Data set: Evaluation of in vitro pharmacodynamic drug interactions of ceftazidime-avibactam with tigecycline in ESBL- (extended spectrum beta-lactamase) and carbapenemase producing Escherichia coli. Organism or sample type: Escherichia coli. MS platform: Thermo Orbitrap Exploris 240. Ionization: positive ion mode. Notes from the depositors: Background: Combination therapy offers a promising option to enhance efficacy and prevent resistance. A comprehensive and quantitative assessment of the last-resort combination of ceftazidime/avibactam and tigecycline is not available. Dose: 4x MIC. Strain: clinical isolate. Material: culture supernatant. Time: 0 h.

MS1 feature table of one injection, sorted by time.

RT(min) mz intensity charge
14.16 104.071 2.1e6 -
14.16 256.645 7.6e5 -
14.18 106.050 1.1e6 -
14.18 305.159 6.3e5 -
14.19 361.183 3.8e6 1
14.19 275.171 9.3e5 1
14.19 84.080 9.2e5 -
14.19 192.087 6.7e5 -
14.19 303.177 6.6e5 1
14.21 425.214 2.9e6 1
14.21 333.140 1.5e6 1
14.22 262.151 7.6e6 1
14.22 532.272 7.7e5 -
14.24 718.865 2.2e6 2
14.24 262.140 2.1e6 1
14.26 118.086 5.5e6 -
14.26 70.065 4.5e6 -
14.26 150.058 3.9e6 -
14.26 130.086 3.9e6 -
14.26 74.060 1.1e6 -
14.27 173.128 2.0e6 1
14.27 573.299 1.9e6 1
14.27 609.261 1.2e6 1
14.29 145.097 8.2e5 -
14.29 222.656 7.3e5 -
14.29 275.208 6.8e5 -
14.29 669.661 6.8e5 -
14.30 163.108 4.8e6 1
14.30 318.213 1.1e6 -
14.30 333.188 1.1e6 1
14.30 261.156 1.0e6 -
14.32 338.182 4.0e6 1
14.33 258.145 2.1e6 1
14.33 669.327 1.1e6 -
14.35 377.203 6.3e5 1
14.36 90.055 4.3e6 -
14.36 285.165 2.0e6 1
14.38 86.096 5.3e6 -
14.38 190.618 1.8e6 2
14.38 570.785 8.1e5 2
14.39 310.176 3.3e6 1
14.39 297.048 2.6e6 1
14.39 328.063 8.4e5 -
14.41 668.993 1.3e6 -
14.41 652.820 1.2e6 2
14.41 392.166 6.3e5 -
14.42 699.851 1.1e6 2
14.44 447.231 1.2e6 1
14.44 74.060 1.1e6 -
14.46 90.055 4.3e6 -
14.46 590.806 1.1e6 2
14.46 269.161 6.5e5 1
14.47 72.081 7.4e6 -
14.47 120.065 3.4e6 -
14.47 391.193 2.4e6 1
14.47 246.156 6.9e5 -
14.47 613.329 6.3e5 1
14.49 190.618 4.3e6 2
14.49 322.708 1.9e6 2
14.49 319.172 1.2e6 1
14.49 419.237 6.9e5 1
14.50 86.096 5.9e6 -
14.50 360.199 3.2e6 1
14.52 397.238 1.3e6 -
14.53 118.086 4.4e6 -
14.53 89.107 1.4e6 -
14.53 397.242 1.0e6 -
14.55 84.079 7.0e5 -
14.56 208.653 5.6e6 2
14.56 314.098 4.1e6 1
14.56 551.303 2.5e6 1
14.56 305.158 2.3e6 -
14.56 277.152 1.6e6 -
14.56 251.166 1.4e6 -
14.56 259.129 1.0e6 1
14.56 361.183 6.6e5 -
14.58 266.166 1.3e6 2
14.58 269.149 8.3e5 1
14.58 313.139 6.8e5 1
14.59 531.324 1.2e6 1
14.59 222.656 9.6e5 2
14.61 118.086 5.3e6 -
14.64 218.150 5.1e6 1
14.64 639.812 1.1e6 2
14.65 276.166 3.0e6 1
14.65 106.050 1.2e6 -
14.65 216.134 1.2e6 1
14.65 235.142 8.4e5 -
14.67 363.187 7.5e5 -
14.69 240.050 1.3e6 1
14.69 257.053 6.5e5 -
14.70 291.166 1.1e6 1
14.72 104.070 2.3e6 -
14.73 494.246 9.2e5 2
14.73 503.318 7.5e5 1
14.75 402.209 6.7e5 1
14.76 86.096 5.4e6 -
14.76 118.086 5.3e6 -
14.76 275.171 3.1e6 1
14.76 303.177 2.4e6 1
14.76 316.690 1.9e6 -
14.76 242.066 9.9e5 1
14.78 150.058 3.8e6 -
14.78 388.292 9.5e5 1
14.79 248.160 4.3e6 1
14.79 104.071 2.0e6 -
14.79 828.402 8.2e5 2
14.82 480.239 1.1e6 3
14.82 573.289 6.8e5 1
14.84 262.140 5.0e6 1
14.84 719.854 2.3e6 2
14.84 433.204 8.4e5 1
14.84 287.148 7.4e5 2
14.85 290.146 6.1e6 1
14.85 208.653 1.6e6 2
14.85 374.276 1.5e6 1
14.87 416.298 1.6e6 1
14.88 86.096 5.5e6 -
14.88 104.071 2.0e6 -
14.88 84.081 1.1e6 -
14.88 217.118 9.7e5 1
14.90 377.167 8.2e5 1
14.90 405.198 6.8e5 1
14.90 408.204 6.7e5 -
14.92 445.313 7.1e5 1
14.93 74.060 1.1e6 -
14.95 289.162 8.4e5 1
14.96 261.156 1.1e6 -
14.99 361.183 2.2e6 1
14.99 436.733 9.7e5 2
14.99 199.131 8.1e5 2
15.02 106.050 1.2e6 -
15.02 84.081 1.0e6 1
15.04 70.065 4.2e6 -
15.04 150.058 3.9e6 -
15.04 104.071 2.3e6 -
15.04 130.086 2.2e6 -
15.04 74.060 1.2e6 -
15.07 434.177 1.8e6 1
15.07 174.135 1.0e6 -
15.07 281.151 7.6e5 -
15.09 304.161 7.1e6 1
15.12 174.135 3.8e6 1
15.12 187.108 1.8e6 1
15.12 84.081 1.1e6 -
15.12 315.700 8.0e5 2
15.15 118.086 5.3e6 -
15.15 363.187 6.5e5 1
15.16 150.058 3.9e6 -
15.16 325.160 1.3e6 1
15.16 391.182 8.6e5 1
15.18 106.050 1.1e6 -
15.18 349.172 6.4e5 1
15.21 290.146 8.9e5 -
15.21 555.288 7.9e5 2
15.22 194.650 1.6e6 2
15.24 106.050 1.2e6 -
15.24 732.352 9.3e5 2
15.24 84.081 9.1e5 -
15.25 86.096 5.7e6 -
15.25 488.571 9.3e5 3
15.27 72.081 3.4e6 -
15.27 473.344 1.2e6 1
15.28 84.081 9.2e5 -
15.30 146.129 2.7e6 1
15.35 259.171 6.4e5 -
15.36 517.334 2.3e6 1
15.36 262.151 1.1e6 1
15.36 494.246 9.2e5 2
15.36 499.754 8.2e5 2
15.36 489.339 7.4e5 1
15.36 442.193 6.9e5 1
15.39 383.240 1.8e6 1
15.41 433.229 1.2e6 1
15.41 436.715 1.0e6 2
15.44 234.145 4.4e6 1
15.44 106.050 1.1e6 -
15.44 703.018 9.7e5 1
15.48 555.264 7.8e5 3
15.50 462.256 2.0e6 2
15.50 703.353 1.0e6 -
15.50 558.275 6.6e5 2
15.53 215.648 1.6e6 2
15.53 416.298 1.1e6 1
15.55 104.070 2.0e6 -
15.55 273.048 1.4e6 1
15.55 381.224 1.0e6 1
15.56 84.081 7.9e5 -
15.58 208.653 7.5e5 2
15.59 547.291 8.4e5 2
15.61 70.065 4.2e6 -
15.61 150.058 3.5e6 -
15.61 72.081 3.5e6 -
15.61 74.060 1.0e6 -
15.64 293.135 6.6e5 1
15.65 618.807 8.7e5 2
15.68 582.299 4.4e6 2
15.68 704.849 7.0e5 2
15.70 86.096 5.7e6 -
15.71 70.065 4.1e6 -
15.71 150.058 3.5e6 -
15.71 106.050 1.2e6 -
15.73 186.136 4.7e6 2
15.73 147.113 4.3e6 -
15.73 72.081 3.8e6 -
15.76 402.282 2.3e6 1
15.76 201.645 1.3e6 2
15.82 86.096 5.7e6 -
15.82 147.113 4.4e6 -
15.82 150.058 3.5e6 -
15.82 104.070 2.2e6 -
15.82 84.081 8.2e5 -
15.84 74.060 1.1e6 -
15.88 117.074 1.2e6 -
15.90 179.128 2.8e6 2
15.90 74.060 1.1e6 -
15.91 526.298 4.4e6 1
15.91 263.653 1.0e6 2
15.93 246.181 1.3e6 1
15.93 375.273 1.1e6 -
15.93 442.193 9.3e5 1
15.95 72.081 3.8e6 -
15.95 130.086 1.8e6 -
15.95 396.258 6.3e5 -
15.96 118.086 5.7e6 -
15.96 86.096 5.7e6 -
15.96 70.065 4.2e6 -
15.96 90.055 4.2e6 -
15.96 106.050 1.2e6 -
15.96 374.260 9.2e5 -
15.98 120.081 1.5e6 -
15.99 188.143 2.3e6 -
15.99 381.224 2.1e6 1
15.99 461.308 7.2e5 1
15.99 191.116 6.5e5 -
16.04 517.334 7.6e6 1
16.08 72.081 3.4e6 -
16.12 216.050 2.0e6 1
16.13 234.061 7.5e6 1
16.13 402.282 4.3e6 1
16.13 201.645 3.7e6 2
16.13 146.045 2.1e6 1
16.13 192.087 7.6e5 1
16.15 104.070 2.2e6 -
16.15 284.172 1.4e6 1
16.15 74.060 1.1e6 -
16.16 76.039 6.3e5 -
16.18 72.081 3.7e6 -
16.19 118.086 5.4e6 -
16.19 130.086 1.6e6 -
16.21 86.096 5.6e6 -
16.24 461.308 6.5e5 1
16.27 674.838 9.5e5 2
16.27 369.126 8.6e5 1
16.30 166.086 6.3e6 -
16.30 118.086 5.3e6 -
16.30 84.081 8.6e5 -
16.32 388.292 9.9e5 1
16.32 309.172 8.5e5 2
16.33 433.229 1.2e6 1
16.35 86.096 5.8e6 -
16.35 150.058 3.6e6 -
16.35 120.081 1.4e6 -
16.35 100.076 1.1e6 -
16.38 156.592 1.3e6 2
16.38 229.148 6.5e5 2
16.39 312.178 4.3e6 1
16.42 147.113 3.6e6 -
16.42 117.074 1.3e6 -
16.44 150.058 3.5e6 -
16.45 90.055 3.9e6 -
16.49 118.086 5.5e6 -
16.50 166.086 6.2e6 -
16.50 86.096 5.5e6 -
16.50 72.081 3.6e6 -
16.50 447.235 3.1e6 1
16.52 374.276 5.0e6 1
16.52 438.271 9.9e5 1
16.55 150.058 3.5e6 -
16.55 74.060 1.1e6 1
16.58 266.161 1.2e6 1
16.59 70.065 3.7e6 -
16.59 150.058 3.5e6 -
16.59 285.169 7.1e5 -
16.61 413.214 1.6e6 1
16.65 150.058 3.6e6 -
16.65 104.071 1.9e6 -
16.67 86.096 5.7e6 -
16.67 72.081 3.5e6 -
16.68 118.086 5.4e6 -
16.68 265.015 2.4e6 1
16.68 241.999 1.8e6 1
16.68 223.989 1.7e6 1
16.68 128.019 1.6e6 1
16.68 123.040 1.4e6 1
16.68 73.532 1.1e6 -
16.68 94.045 9.6e5 -
16.68 337.969 6.2e5 -
16.70 110.009 4.7e6 1
16.70 169.046 1.6e6 1
16.73 70.065 3.6e6 -
16.81 118.086 5.2e6 -
16.82 86.096 5.9e6 -
16.82 72.081 3.4e6 -
16.82 152.036 1.2e6 -
16.86 150.058 3.3e6 -
16.93 86.096 6.0e6 -
16.93 118.086 5.6e6 -
16.93 70.065 4.2e6 -
16.93 74.060 1.2e6 -
16.95 72.081 3.8e6 -
16.95 150.058 3.5e6 -
16.95 120.065 3.2e6 -
16.95 104.070 2.2e6 -
16.95 413.225 1.4e6 1
16.95 84.081 8.8e5 -
16.96 86.096 5.1e6 -
16.98 683.824 1.1e6 2
16.98 284.180 8.2e5 -
16.99 589.305 6.9e5 1
17.01 150.058 3.3e6 -
17.01 306.153 1.3e6 1
17.02 156.077 3.4e6 1
17.02 285.169 2.0e6 1
17.02 567.335 8.4e5 1
17.04 266.161 1.4e6 1
17.05 150.058 3.6e6 -
17.05 72.081 3.5e6 -
17.05 132.065 1.6e6 -
17.07 147.113 3.3e6 -
17.09 90.055 4.4e6 -
17.10 491.787 9.2e5 2
17.15 90.055 3.8e6 -
17.22 90.055 4.0e6 -
17.22 72.081 3.7e6 -
17.22 100.076 1.3e6 -
17.22 123.084 1.0e6 -
17.24 86.096 6.1e6 -
17.35 86.096 5.1e6 -
17.36 404.250 1.6e6 1
17.39 106.050 1.0e6 -
17.41 72.081 3.5e6 -
17.42 120.081 1.4e6 -
17.44 118.086 5.4e6 -
17.44 90.055 4.2e6 -
17.44 150.058 3.8e6 -
17.44 104.071 2.0e6 -
17.46 74.060 1.1e6 -
17.46 376.255 1.0e6 1
17.47 438.271 3.1e6 1
17.50 219.639 9.6e5 -
17.53 86.096 5.6e6 -
17.53 118.086 5.1e6 -
17.62 104.070 1.8e6 -
17.64 86.096 5.3e6 -
17.64 118.086 4.9e6 -
17.64 70.065 3.8e6 -
17.64 150.058 3.5e6 -
17.64 72.081 3.4e6 -
17.64 74.060 9.3e5 -
17.68 104.071 1.9e6 -
17.72 86.096 5.0e6 -
17.73 123.084 8.8e5 -
17.75 118.086 4.6e6 -
17.76 86.096 5.2e6 -
17.79 74.060 9.6e5 -
17.82 118.086 5.0e6 -
17.82 150.058 3.4e6 -
17.82 72.081 3.1e6 -
17.84 166.086 6.5e6 -
17.84 86.096 5.3e6 -
17.84 70.065 3.6e6 1
17.84 120.065 3.1e6 -
17.84 104.070 1.8e6 -
17.84 106.050 1.1e6 -
17.85 72.081 2.9e6 -
17.90 117.074 1.4e6 -
17.92 150.058 3.3e6 -
17.93 86.096 4.8e6 -
17.93 76.039 7.7e5 -
17.98 147.113 1.5e6 -
17.99 74.060 9.3e5 -
18.01 166.086 5.8e6 -
18.01 76.039 6.6e5 -
18.04 86.096 4.8e6 -
18.04 72.081 2.9e6 -
18.05 76.039 8.2e5 -
18.10 118.086 4.6e6 -
18.10 90.055 4.2e6 -
18.10 132.065 1.5e6 -
18.11 150.058 3.5e6 -
18.13 120.065 3.3e6 -
18.15 166.086 6.1e6 -
18.15 118.086 4.4e6 -
18.15 90.055 4.1e6 -
18.15 100.076 9.2e5 -
18.16 86.096 4.6e6 -
18.19 76.039 9.0e5 -
18.22 104.071 1.5e6 -
18.25 120.065 3.1e6 -
